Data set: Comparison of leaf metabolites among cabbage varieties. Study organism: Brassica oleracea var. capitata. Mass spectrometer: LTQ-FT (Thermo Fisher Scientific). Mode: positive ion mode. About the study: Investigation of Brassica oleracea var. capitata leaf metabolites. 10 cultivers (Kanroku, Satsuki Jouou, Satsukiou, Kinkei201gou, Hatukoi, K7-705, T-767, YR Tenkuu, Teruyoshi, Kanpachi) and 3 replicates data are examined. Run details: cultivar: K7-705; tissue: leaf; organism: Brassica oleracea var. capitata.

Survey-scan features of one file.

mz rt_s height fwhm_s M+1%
801.307 612 8.3e3 17 -
437.959 612 7.8e3 13 -
1101.736 612 7.2e3 27 -
195.087 612 6.9e3 19 -
381.035 614 1.9e4 35 -
193.034 614 1.3e4 10 -
786.141 614 1.1e4 9 -
308.000 614 9.5e3 37 -
210.063 614 9.0e3 9 -
599.057 616 2.1e4 10 -
906.428 616 1.8e4 22 97
427.029 616 1.2e4 10 -
294.263 616 1.1e4 19 -
437.967 616 1.1e4 10 -
429.024 616 9.6e3 11 -
162.076 616 9.2e3 9 -
409.025 616 8.9e3 15 -
409.015 617 2.1e4 20 -
409.008 617 1.7e4 15 -
382.029 617 1.5e4 27 -
420.020 617 1.2e4 10 -
392.287 619 7.1e3 10 -
281.008 622 9.9e3 24 -
907.430 622 9.1e3 24 -
551.351 624 2.6e4 124 -
236.184 624 2.5e4 12 -
610.273 628 1.2e4 24 -
1104.703 628 7.0e3 15 -
236.184 630 3.3e4 109 -
469.353 630 2.9e4 8 -
198.185 630 1.1e4 15 -
294.263 630 7.0e3 32 -
612.207 632 1.8e4 77 -
391.284 632 1.3e4 26 -
382.029 632 1.3e4 13 -
324.207 637 1.4e4 17 -
469.353 639 3.8e4 93 -
198.185 639 1.1e4 14 -
268.061 641 8.0e3 57 -
224.185 644 1.4e4 28 -
198.185 646 1.2e4 21 -
171.076 648 1.9e4 11 -
382.029 648 1.0e4 19 -
332.134 650 2.6e4 13 -
1147.755 650 1.6e4 60 -
259.092 650 1.5e4 11 -
195.087 654 7.0e3 34 -
391.284 657 1.1e4 11 -
1146.752 659 2.0e4 70 -
324.207 659 1.2e4 23 -
812.417 661 9.2e3 45 -
294.263 663 7.2e3 11 -
470.356 665 1.7e4 43 -
607.264 665 8.1e3 55 -
308.000 665 6.9e3 22 -
307.081 668 2.7e4 20 -
195.087 668 7.9e3 17 -
198.185 671 1.3e4 38 -
382.029 671 1.0e4 13 -
334.149 673 1.3e4 9 -
613.159 675 4.9e4 16 18
307.585 675 1.5e4 13 -
307.077 675 1.5e4 16 -
470.356 675 1.3e4 10 -
266.232 677 4.0e4 57 -
334.149 677 1.5e4 11 -
755.063 677 6.9e3 40 -
324.207 679 1.2e4 20 -
274.006 679 8.3e3 51 -
268.061 688 8.9e3 36 -
1102.623 692 8.4e3 30 -
753.065 694 1.1e4 16 -
377.041 697 3.9e4 63 -
382.029 697 1.2e4 48 -
223.615 697 8.5e3 25 -
755.062 697 8.2e3 13 -
308.000 697 7.7e3 25 -
149.074 699 1.4e4 15 -
173.126 699 1.2e4 17 -
1139.649 699 1.0e4 28 82
173.128 701 5.0e4 22 -
173.074 703 7.7e3 17 -
263.140 705 2.3e4 18 -
324.207 707 1.4e4 37 -
286.102 707 1.4e4 13 -
391.284 707 1.1e4 13 -
294.264 707 8.3e3 35 -
195.087 707 7.4e3 30 -
811.401 710 1.4e4 17 -
177.105 712 1.3e4 15 -
551.852 714 1.4e4 18 -
607.264 714 7.8e3 17 -
377.033 714 7.0e3 37 -
812.417 716 7.6e3 19 -
540.946 718 3.4e4 22 -
249.206 718 2.1e4 46 -
377.041 720 4.8e4 24 -
470.356 720 1.7e4 46 -
235.183 723 1.8e4 21 -
810.953 723 1.7e4 17 -
